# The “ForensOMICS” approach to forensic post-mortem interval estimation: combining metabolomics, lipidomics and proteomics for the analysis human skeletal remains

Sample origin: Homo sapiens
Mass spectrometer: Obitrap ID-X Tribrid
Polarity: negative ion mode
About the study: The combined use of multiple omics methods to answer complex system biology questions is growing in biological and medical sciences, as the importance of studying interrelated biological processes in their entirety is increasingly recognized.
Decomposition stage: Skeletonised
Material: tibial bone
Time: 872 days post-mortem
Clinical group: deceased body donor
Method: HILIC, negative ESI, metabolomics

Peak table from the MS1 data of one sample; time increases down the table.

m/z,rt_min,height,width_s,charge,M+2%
825.5843,11.78,1.1e5,94,-,-
997.6831,11.78,5.8e4,38,-,-
837.6146,11.79,2.9e5,124,-,-
833.6522,11.79,1.7e5,131,-,-
1045.7013,11.79,5.7e4,32,-,-
856.7373,11.80,6.5e4,5,1,-
848.7674,11.80,5.6e4,6,1,-
903.5990,11.80,4.6e4,50,-,-
837.7285,11.85,6.5e4,8,-,-
810.7526,11.86,5.7e4,6,1,-
766.7268,11.86,4.9e4,6,1,-
811.7133,11.88,7.7e4,7,1,26
795.7571,11.90,2.1e5,11,1,18
821.7728,11.90,4.9e4,10,1,-
778.7267,11.92,6.4e4,7,1,-
915.8713,11.93,5.4e4,7,1,27
717.7105,11.94,1.4e5,7,1,15
895.5788,12.00,5.6e4,82,-,-
831.6529,12.03,5.7e4,24,-,-
834.6545,12.05,1.1e5,77,-,-
939.6273,12.05,6.3e4,84,-,-
783.7573,12.07,2.1e5,10,1,18
848.6696,12.07,5.7e4,48,-,-
780.7426,12.08,9.4e4,5,1,24
770.7131,12.09,4.9e4,5,1,39
824.7685,12.11,8.8e4,5,1,-
908.7236,12.11,8.3e4,7,1,39
814.7394,12.11,4.9e4,5,1,37
757.7419,12.12,2.0e5,7,1,13
918.7520,12.12,1.3e5,7,1,-
872.7465,12.12,5.0e4,4,1,-
929.8874,12.13,4.9e4,7,-,-
809.7730,12.14,8.6e4,11,1,-
827.5837,12.14,7.9e4,78,-,-
838.6149,12.17,1.1e5,99,-,-
826.5865,12.24,8.2e4,74,-,-
589.5907,12.30,7.6e4,9,1,-
866.7639,12.30,6.0e4,8,-,-
865.7599,12.34,9.7e4,9,-,-
733.7055,12.34,6.5e4,5,1,-
839.7440,12.37,8.8e4,6,1,22
759.7209,12.38,9.6e4,6,1,-
849.8038,12.38,7.9e4,12,-,-
825.7953,12.38,7.8e4,9,1,-
785.7364,12.40,4.8e4,8,1,-
850.8075,12.41,5.0e4,11,-,-
745.7420,12.46,1.5e5,6,1,-
847.6671,12.46,7.8e4,90,-,-
938.6283,12.50,1.2e5,140,-,-
937.6261,12.52,1.7e5,130,-,-
811.7884,12.55,2.6e5,8,1,16
895.6527,12.55,5.8e4,24,-,-
808.7731,12.57,5.3e4,6,1,25
837.8036,12.58,9.7e4,11,1,-
978.7606,12.59,7.6e4,24,-,-
785.7728,12.60,1.6e5,7,1,19
936.6965,12.69,5.5e4,20,-,-
946.6487,12.70,7.7e4,26,-,-
979.7583,12.76,6.3e4,23,-,-
894.6496,12.77,8.0e4,26,-,-
870.6314,12.78,1.0e5,86,-,-
920.8114,12.81,4.7e4,9,1,-
893.7911,12.83,1.0e5,9,1,-
919.8072,12.84,7.3e4,8,-,-
877.8348,12.86,2.2e5,12,1,23
761.7366,12.86,9.3e4,5,1,16
867.7755,12.86,8.8e4,7,1,24
787.7524,12.86,6.8e4,6,1,-
773.7730,12.95,1.5e5,6,1,16
875.7836,12.99,5.7e4,6,1,35
880.6621,13.02,2.6e5,124,-,-
891.8506,13.03,8.3e4,8,1,-
867.6311,13.04,2.8e5,15,1,66
839.8193,13.04,2.2e5,7,1,20
865.8353,13.04,1.7e5,9,1,26
945.6461,13.04,1.0e5,10,-,-
980.6751,13.04,9.2e4,75,-,-
1077.8354,13.04,5.1e4,20,-,-
945.7875,13.04,4.8e4,5,1,-
1092.8469,13.05,5.0e4,22,-,-
979.6725,13.08,1.0e5,123,-,-
813.8043,13.10,1.1e5,7,1,19
923.7096,13.13,6.2e4,88,-,-
987.6930,13.13,5.7e4,48,-,-
909.6777,13.20,2.0e5,49,1,78
981.6748,13.20,5.6e4,100,-,-
936.6967,13.25,5.1e4,48,-,-
915.8274,13.25,4.8e4,8,1,67
947.8376,13.26,1.6e5,10,1,30
1015.8239,13.26,6.9e4,9,1,-
921.8221,13.28,1.6e5,8,1,26
889.8112,13.28,5.7e4,6,1,41
931.8815,13.31,7.9e4,10,1,32
973.8533,13.32,6.5e4,9,-,-
1053.8813,13.32,6.2e4,5,1,-
999.8347,13.33,7.6e4,5,1,27
895.8068,13.33,5.0e4,7,-,-
1065.9963,13.35,5.8e4,4,1,-
851.7830,13.36,7.5e4,6,1,-
801.8042,13.44,9.8e4,6,1,-
922.7092,13.49,1.9e5,121,-,-
851.7827,13.54,1.2e5,6,1,-
842.8386,13.59,5.7e4,6,-,-
841.8348,13.60,6.1e4,7,-,-
1078.8379,13.60,5.8e4,9,-,-
912.6785,13.63,7.2e4,14,-,-
1111.8485,13.68,5.3e4,12,1,-
965.8391,13.69,5.4e4,9,1,68
975.8686,13.70,2.4e5,8,1,26
943.8579,13.70,8.6e4,7,1,55
1043.8559,13.70,7.8e4,8,1,29
1001.8842,13.72,6.4e4,9,1,-
917.8424,13.75,7.6e4,7,1,50
939.8233,13.75,6.0e4,8,1,-
949.8531,13.75,2.2e5,8,1,-
1017.8398,13.75,7.0e4,8,1,28
989.8842,13.89,4.8e4,7,1,-
829.8351,13.91,8.7e4,6,1,23
947.9123,13.91,5.4e4,9,1,32
977.7577,13.95,1.3e5,61,-,-
989.7906,13.95,8.0e4,119,-,-
978.7605,13.98,1.3e5,52,-,-
987.7866,13.99,1.9e5,151,-,-
980.7597,14.00,6.4e4,36,-,-
988.7893,14.02,1.5e5,145,-,-
869.8661,14.06,7.3e4,7,1,23
962.9314,14.12,1.0e5,9,1,-
1003.8997,14.13,2.0e5,8,1,23
971.8888,14.13,7.1e4,7,1,59
1071.8869,14.13,6.2e4,8,1,-
993.8704,14.14,4.8e4,8,1,54
961.9279,14.15,1.4e5,9,-,-
945.8737,14.18,6.1e4,7,1,46
979.7580,14.19,9.2e4,52,-,-
977.8839,14.20,1.5e5,8,1,-
1045.8712,14.21,5.5e4,6,1,-
1120.8847,14.31,6.8e4,105,-,-
949.9282,14.34,1.3e5,7,1,26
857.8660,14.38,7.5e4,6,1,25
923.9133,14.40,9.3e4,7,1,27
1121.8847,14.49,4.8e4,32,-,-
963.9438,14.56,3.0e5,7,1,28
911.9128,14.72,1.2e5,8,-,-
703.7311,14.72,8.2e4,5,1,15
749.7362,14.72,6.6e4,5,1,-
912.9163,14.75,7.1e4,8,1,-
